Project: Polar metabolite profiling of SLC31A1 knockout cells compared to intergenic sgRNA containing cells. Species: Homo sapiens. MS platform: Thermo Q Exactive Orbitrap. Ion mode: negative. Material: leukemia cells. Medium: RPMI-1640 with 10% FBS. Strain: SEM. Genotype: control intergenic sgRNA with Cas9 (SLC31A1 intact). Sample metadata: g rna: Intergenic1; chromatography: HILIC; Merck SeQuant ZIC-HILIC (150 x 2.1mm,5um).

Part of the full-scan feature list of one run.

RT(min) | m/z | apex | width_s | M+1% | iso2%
2.45 | 165.988 | 2.0e5 | 6 | - | -
2.47 | 116.907 | 1.5e6 | 9 | - | -
2.47 | 118.904 | 1.5e6 | 9 | - | -
2.47 | 121.041 | 6.4e5 | 14 | - | -
2.47 | 151.040 | 5.5e5 | 10 | - | -
2.47 | 172.991 | 4.4e5 | 12 | - | -
2.47 | 162.894 | 3.7e5 | 10 | - | -
2.47 | 172.025 | 3.2e5 | 8 | - | -
2.47 | 136.016 | 2.6e5 | 9 | - | -
2.49 | 120.901 | 4.6e5 | 9 | - | -
2.49 | 313.056 | 3.3e5 | 25 | - | -
2.49 | 160.897 | 2.7e5 | 12 | - | -
2.49 | 396.948 | 1.7e5 | 17 | - | -
2.51 | 113.024 | 7.2e5 | 9 | - | -
2.51 | 317.052 | 5.7e5 | 17 | - | -
2.51 | 222.993 | 3.6e5 | 9 | - | -
2.53 | 179.003 | 5.3e5 | 15 | - | -
2.53 | 210.004 | 2.5e5 | 8 | - | -
2.53 | 237.040 | 2.4e5 | 29 | - | -
2.53 | 180.067 | 1.9e5 | 17 | - | -
2.53 | 222.892 | 1.7e5 | 20 | - | -
2.55 | 242.067 | 3.7e5 | 16 | - | -
2.55 | 369.047 | 3.1e5 | 16 | - | -
2.55 | 500.921 | 2.2e5 | 66 | - | -
2.55 | 224.020 | 1.9e5 | 15 | - | -
2.57 | 322.907 | 9.9e5 | 62 | 15 | -
2.57 | 91.022 | 5.3e5 | 22 | - | -
2.57 | 192.030 | 2.0e5 | 21 | - | -
2.58 | 329.052 | 6.8e5 | 17 | - | -
2.58 | 178.981 | 6.2e5 | 32 | - | -
2.58 | 180.999 | 3.3e5 | 75 | - | -
2.58 | 151.001 | 2.9e5 | 22 | - | -
2.60 | 124.040 | 3.4e5 | 16 | - | -
2.60 | 254.067 | 2.2e5 | 16 | - | -
2.60 | 105.022 | 1.8e5 | 12 | - | -
2.62 | 171.998 | 3.3e5 | 6 | - | -
2.62 | 222.967 | 2.4e5 | 14 | - | -
2.64 | 227.020 | 2.1e6 | 12 | 14 | -
2.64 | 196.062 | 5.2e5 | 18 | - | -
2.66 | 83.014 | 2.4e6 | 8 | - | -
2.66 | 149.994 | 9.5e5 | 76 | - | -
2.66 | 178.927 | 6.6e5 | 16 | - | -
2.66 | 148.944 | 3.5e5 | 13 | - | -
2.66 | 353.052 | 3.1e5 | 16 | - | -
2.66 | 549.968 | 2.4e5 | 17 | - | -
2.66 | 184.025 | 2.3e5 | 8 | - | -
2.66 | 398.970 | 2.2e5 | 18 | - | -
2.66 | 168.030 | 2.0e5 | 16 | - | -
2.68 | 178.984 | 1.5e6 | 29 | - | -
2.68 | 139.007 | 2.8e5 | 20 | - | -
2.68 | 117.020 | 1.8e5 | 28 | - | -
2.70 | 166.054 | 1.6e6 | 150 | - | -
2.70 | 129.019 | 9.5e5 | 16 | - | -
2.70 | 549.950 | 5.2e5 | 23 | - | -
2.70 | 179.003 | 5.1e5 | 5 | - | -
2.70 | 98.025 | 2.8e5 | 9 | - | -
2.70 | 85.029 | 2.6e5 | 21 | - | -
2.72 | 133.051 | 2.5e5 | 13 | - | -
2.72 | 364.061 | 2.5e5 | 13 | - | -
2.72 | 165.988 | 2.4e5 | 18 | - | -
2.72 | 223.072 | 2.3e5 | 74 | - | -
2.72 | 200.998 | 1.9e5 | 55 | - | -
2.74 | 261.937 | 1.7e6 | 14 | 11 | -
2.74 | 154.998 | 1.5e6 | 9 | - | -
2.74 | 197.009 | 1.1e6 | 15 | - | -
2.74 | 240.051 | 8.3e5 | 30 | 16 | -
2.74 | 222.041 | 3.6e5 | 13 | - | -
2.76 | 213.041 | 4.0e5 | 15 | - | -
2.76 | 116.014 | 3.0e5 | 70 | - | -
2.76 | 508.012 | 2.4e5 | 14 | - | -
2.76 | 447.222 | 1.7e5 | 18 | - | -
2.78 | 126.012 | 1.7e6 | 12 | 7 | 34
2.78 | 180.996 | 1.0e6 | 73 | - | -
2.78 | 215.020 | 9.7e5 | 10 | 20 | -
2.78 | 448.979 | 5.0e5 | 8 | - | -
2.78 | 185.045 | 4.3e5 | 12 | - | -
2.78 | 470.948 | 2.4e5 | 48 | - | -
2.78 | 311.041 | 2.3e5 | 16 | - | -
2.78 | 289.056 | 2.0e5 | 48 | - | -
2.78 | 96.976 | 1.9e5 | 15 | - | -
2.80 | 179.005 | 3.4e5 | 17 | - | -
2.80 | 284.023 | 2.7e5 | 15 | - | -
2.80 | 105.022 | 2.2e5 | 25 | - | -
2.80 | 149.004 | 2.1e5 | 42 | - | -
2.80 | 179.010 | 2.0e5 | 14 | - | -
2.80 | 283.046 | 2.0e5 | 60 | - | -
2.82 | 186.041 | 1.9e6 | 14 | 8 | -
2.82 | 120.009 | 1.7e6 | 62 | 10 | -
2.82 | 179.976 | 5.2e5 | 12 | - | -
2.82 | 192.998 | 3.2e5 | 27 | - | -
2.82 | 132.012 | 2.4e5 | 8 | - | -
2.82 | 179.060 | 1.9e5 | 18 | - | -
2.82 | 294.179 | 1.8e5 | 33 | - | -
2.84 | 223.980 | 5.9e5 | 75 | - | -
2.84 | 446.939 | 4.7e5 | 73 | - | -
2.84 | 105.019 | 4.4e5 | 10 | - | -
2.84 | 446.945 | 3.8e5 | 38 | - | -
2.84 | 149.002 | 3.7e5 | 79 | - | -
2.84 | 173.002 | 3.2e5 | 9 | - | -
2.84 | 102.002 | 2.8e5 | 9 | - | -
2.84 | 114.056 | 2.2e5 | 10 | - | -
2.84 | 185.112 | 1.9e5 | 8 | - | -
2.85 | 124.994 | 1.4e6 | 55 | - | -
2.85 | 133.994 | 6.9e5 | 104 | - | -
2.85 | 149.991 | 4.9e5 | 68 | - | -
2.85 | 148.946 | 4.9e5 | 46 | - | -
2.85 | 138.990 | 3.9e5 | 69 | - | -
2.85 | 174.997 | 3.3e5 | 40 | - | -
2.85 | 101.061 | 3.0e5 | 23 | - | -
2.85 | 447.012 | 2.3e5 | 14 | - | -
2.85 | 207.030 | 2.3e5 | 22 | - | -
2.85 | 192.937 | 1.9e5 | 74 | - | -
2.87 | 96.999 | 6.0e5 | 68 | - | -
2.87 | 141.019 | 3.9e5 | 30 | - | -
2.87 | 524.948 | 2.4e5 | 39 | - | -
2.89 | 468.953 | 2.2e6 | 61 | - | -
2.89 | 239.020 | 8.8e5 | 13 | - | -
2.89 | 179.057 | 6.7e5 | 17 | - | -
2.89 | 135.002 | 6.4e5 | 99 | - | -
2.89 | 133.017 | 4.8e5 | 40 | - | -
2.89 | 222.993 | 4.6e5 | 18 | - | -
2.89 | 193.017 | 3.4e5 | 67 | - | -
2.89 | 742.955 | 2.9e5 | 26 | 62 | -
2.89 | 201.040 | 2.4e5 | 28 | - | -
2.91 | 151.005 | 9.4e5 | 86 | - | -
2.91 | 136.040 | 7.1e5 | 16 | - | -
2.91 | 224.986 | 6.2e5 | 77 | - | -
2.91 | 138.986 | 4.9e5 | 42 | - | -
2.91 | 245.066 | 4.7e5 | 13 | - | -
2.91 | 225.004 | 4.5e5 | 6 | - | -
2.91 | 137.997 | 4.2e5 | 98 | - | -
2.91 | 327.036 | 4.1e5 | 30 | - | -
2.91 | 484.927 | 3.3e5 | 45 | - | -
2.91 | 195.030 | 3.2e5 | 31 | - | -
2.91 | 224.020 | 3.1e5 | 11 | - | -
2.91 | 115.040 | 2.6e5 | 45 | - | -
2.91 | 99.009 | 2.4e5 | 7 | - | -
2.91 | 132.987 | 2.3e5 | 71 | - | -
2.91 | 138.022 | 1.8e5 | 31 | - | -
2.91 | 267.051 | 1.8e5 | 35 | - | -
2.93 | 241.035 | 1.9e6 | 11 | 13 | -
2.93 | 179.989 | 1.2e6 | 81 | - | -
2.93 | 261.061 | 5.2e5 | 14 | - | -
2.93 | 169.098 | 3.0e5 | 39 | - | -
2.93 | 217.035 | 2.3e5 | 16 | - | -
2.93 | 252.051 | 2.1e5 | 20 | - | -
2.93 | 219.041 | 1.9e5 | 15 | - | -
2.93 | 222.014 | 1.9e5 | 68 | - | -
2.93 | 81.046 | 1.9e5 | 17 | - | -
2.95 | 181.991 | 9.5e5 | 108 | - | -
2.95 | 148.988 | 9.4e5 | 41 | - | -
2.95 | 407.002 | 8.8e5 | 15 | 22 | -
2.95 | 229.035 | 5.8e5 | 13 | - | -
2.95 | 222.970 | 5.8e5 | 75 | - | -
2.95 | 122.025 | 4.5e5 | 28 | - | -
2.95 | 170.991 | 2.6e5 | 45 | - | -
2.95 | 240.015 | 2.2e5 | 8 | - | -
2.95 | 187.025 | 1.8e5 | 16 | - | -
2.97 | 123.056 | 1.9e6 | 10 | 7 | -
2.97 | 182.010 | 1.2e6 | 229 | - | -
2.97 | 453.024 | 8.2e5 | 10 | - | -
2.97 | 211.025 | 5.5e5 | 14 | - | -
2.97 | 123.008 | 4.4e5 | 26 | - | -
2.97 | 155.000 | 2.5e5 | 7 | - | -
2.99 | 179.003 | 5.9e5 | 43 | - | -
2.99 | 448.979 | 5.3e5 | 24 | - | -
2.99 | 297.025 | 3.4e5 | 14 | - | -
2.99 | 418.035 | 1.9e5 | 13 | - | -
2.99 | 348.978 | 1.8e5 | 17 | - | -
3.01 | 194.046 | 1.2e6 | 13 | - | -
3.01 | 389.009 | 4.7e5 | 9 | - | -
3.01 | 194.004 | 2.2e5 | 20 | - | -
3.03 | 165.019 | 1.3e6 | 20 | 15 | -
3.03 | 469.956 | 5.0e5 | 56 | - | -
3.03 | 190.054 | 3.5e5 | 11 | - | -
3.03 | 434.070 | 3.3e5 | 60 | - | -
3.03 | 150.056 | 3.0e5 | 13 | - | -
3.03 | 226.072 | 2.8e5 | 29 | - | -
3.05 | 178.925 | 4.5e5 | 7 | - | -
3.05 | 582.992 | 3.7e5 | 14 | - | -
3.05 | 253.035 | 2.5e5 | 30 | - | -
3.05 | 220.147 | 1.9e5 | 64 | - | -
3.07 | 270.062 | 1.2e6 | 14 | 12 | -
3.07 | 154.998 | 8.6e5 | 9 | - | -
3.07 | 154.051 | 5.5e5 | 12 | - | -
3.07 | 225.040 | 4.4e5 | 18 | - | -
3.07 | 157.014 | 3.1e5 | 15 | - | -
3.07 | 183.030 | 2.7e5 | 37 | - | -
3.07 | 291.073 | 2.3e5 | 10 | - | -
3.07 | 96.977 | 2.1e5 | 18 | - | -
3.08 | 121.029 | 2.3e6 | 12 | - | -
3.08 | 714.928 | 3.8e5 | 44 | - | -
3.08 | 169.014 | 3.2e5 | 18 | - | -
3.10 | 182.046 | 1.3e6 | 16 | - | -
3.10 | 199.025 | 1.1e6 | 12 | - | -
3.10 | 110.025 | 5.1e5 | 15 | - | -
3.10 | 359.001 | 5.1e5 | 16 | - | -
3.10 | 322.050 | 3.7e5 | 14 | - | -
3.10 | 213.004 | 2.3e5 | 13 | - | -
3.10 | 98.025 | 2.2e5 | 18 | - | -
